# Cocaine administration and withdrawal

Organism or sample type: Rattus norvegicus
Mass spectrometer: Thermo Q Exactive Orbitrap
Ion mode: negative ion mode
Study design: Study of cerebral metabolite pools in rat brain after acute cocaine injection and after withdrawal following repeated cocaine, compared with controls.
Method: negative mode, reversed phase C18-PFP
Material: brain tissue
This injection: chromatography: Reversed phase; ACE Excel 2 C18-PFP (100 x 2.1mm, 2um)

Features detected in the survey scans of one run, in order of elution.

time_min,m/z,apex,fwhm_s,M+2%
0.61,662.8,8.8e3,2,-
0.61,878.7,8.2e3,3,-
0.61,658.9,3.5e4,2,-
0.61,160.2,3.0e4,2,-
0.61,483.9,2.9e4,2,-
0.61,731.0,2.9e4,1,-
0.61,980.9,2.9e4,1,-
0.61,976.7,2.6e4,5,-
0.61,839.9,2.5e4,4,-
0.61,797.7,2.5e4,2,-
0.61,477.9,2.3e4,2,-
0.61,111.2,2.1e4,2,-
0.61,764.8,2.1e4,7,-
0.61,807.3,1.8e4,4,-
0.61,886.9,1.7e4,3,-
0.61,970.2,1.2e4,2,-
0.61,624.9,1.2e4,2,-
0.62,201.0,3.0e4,5,-
0.62,176.0,2.6e4,2,-
0.62,850.0,1.7e4,5,-
0.62,711.9,1.5e4,3,-
0.62,234.1,1.1e4,2,-
0.62,256.1,9.7e3,3,-
0.62,414.2,6.0e3,2,-
0.63,303.2,2.2e4,6,-
0.63,566.0,1.9e4,6,-
0.63,358.1,1.8e4,5,-
0.63,449.9,1.5e4,5,-
0.64,272.1,3.2e4,2,-
0.64,975.0,3.2e4,3,-
0.64,618.9,3.2e4,5,-
0.64,320.0,3.1e4,3,-
0.64,673.0,2.8e4,4,-
0.64,451.1,2.6e4,3,-
0.64,287.9,2.6e4,1,-
0.64,601.9,2.4e4,4,-
0.64,391.7,2.3e4,1,-
0.64,768.7,2.3e4,3,-
0.64,490.9,2.3e4,4,-
0.64,339.1,2.2e4,6,-
